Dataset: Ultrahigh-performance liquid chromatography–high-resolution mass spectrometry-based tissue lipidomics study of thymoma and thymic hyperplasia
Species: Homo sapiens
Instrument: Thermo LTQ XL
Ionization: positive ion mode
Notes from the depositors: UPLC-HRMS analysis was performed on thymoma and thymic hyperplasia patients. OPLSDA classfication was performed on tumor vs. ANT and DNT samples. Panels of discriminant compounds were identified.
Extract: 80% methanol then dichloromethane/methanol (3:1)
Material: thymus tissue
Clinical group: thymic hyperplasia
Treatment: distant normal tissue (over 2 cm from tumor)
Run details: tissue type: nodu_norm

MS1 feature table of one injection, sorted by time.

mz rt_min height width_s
196.861 0.18 4.6e3 18
132.101 0.28 6.2e4 5
116.143 0.28 3.1e4 15
116.143 0.34 3.4e4 10
132.101 0.36 6.2e4 7
457.434 0.40 4.4e3 10
145.169 0.42 5.1e4 24
1010.557 0.46 2.3e4 4
385.349 0.46 4.7e3 13
599.358 0.48 8.5e3 5
547.104 0.50 1.9e4 10
120.101 0.51 6.2e4 6
146.117 0.51 3.5e4 6
182.103 0.51 2.8e4 5
424.171 0.51 8.7e3 7
608.383 0.51 4.9e3 5
218.138 0.53 4.8e4 4
106.085 0.53 4.5e4 6
432.278 0.53 4.4e4 7
370.161 0.53 3.9e4 7
314.099 0.53 2.4e4 7
437.233 0.53 2.4e4 5
476.303 0.53 2.2e4 6
160.133 0.53 2.0e4 4
544.285 0.53 1.7e4 6
520.329 0.53 1.7e4 6
156.042 0.53 1.6e4 4
127.122 0.53 1.4e4 5
368.869 0.53 1.4e4 4
169.985 0.53 1.4e4 5
481.258 0.53 1.4e4 5
356.145 0.53 1.2e4 7
248.149 0.53 1.1e4 4
260.026 0.53 9.6e3 5
144.138 0.53 9.5e3 7
194.138 0.53 7.8e3 5
580.257 0.53 7.6e3 5
614.254 0.53 7.2e3 8
555.333 0.53 6.8e3 6
406.160 0.53 6.7e3 5
481.688 0.53 5.6e3 7
621.373 0.53 5.6e3 5
217.104 0.54 5.4e4 5
393.207 0.54 4.6e4 5
143.048 0.54 3.8e4 5
256.175 0.54 3.8e4 5
292.180 0.54 3.5e4 6
294.938 0.54 3.5e4 4
310.912 0.54 3.4e4 5
148.003 0.54 3.3e4 4
528.290 0.54 3.1e4 7
430.911 0.54 2.9e4 3
166.053 0.54 2.4e4 7
203.150 0.54 2.1e4 5
446.885 0.54 2.0e4 5
453.207 0.54 2.0e4 5
238.045 0.54 2.0e4 5
176.936 0.54 1.8e4 4
172.094 0.54 1.7e4 5
154.058 0.54 1.7e4 5
280.091 0.54 1.6e4 5
241.154 0.54 1.5e4 5
239.149 0.54 1.5e4 5
212.118 0.54 1.3e4 4
232.154 0.54 1.3e4 5
386.155 0.54 1.2e4 7
352.896 0.54 1.2e4 5
622.258 0.54 1.1e4 4
254.166 0.54 1.1e4 4
368.149 0.54 8.4e3 5
540.254 0.54 7.8e3 5
592.283 0.54 7.0e3 8
602.252 0.54 6.4e3 6
398.192 0.54 5.5e3 5
268.180 0.56 6.0e4 5
120.065 0.56 4.0e4 6
275.131 0.56 3.6e4 5
409.181 0.56 3.3e4 5
169.076 0.56 2.7e4 5
334.294 0.56 2.4e4 5
139.050 0.56 2.3e4 5
412.207 0.56 2.2e4 7
340.156 0.56 2.1e4 5
186.148 0.56 1.8e4 7
570.337 0.56 1.5e4 7
588.251 0.56 1.5e4 5
326.885 0.56 1.4e4 5
212.149 0.56 1.3e4 5
277.127 0.56 1.2e4 6
497.233 0.56 1.2e4 5
133.096 0.56 1.2e4 6
105.041 0.56 1.2e4 5
342.130 0.56 1.2e4 7
173.078 0.56 1.1e4 4
409.187 0.56 1.1e4 5
590.269 0.56 1.1e4 5
604.246 0.56 1.1e4 6
136.061 0.56 1.0e4 6
596.242 0.56 1.0e4 5
242.925 0.56 8.6e3 5
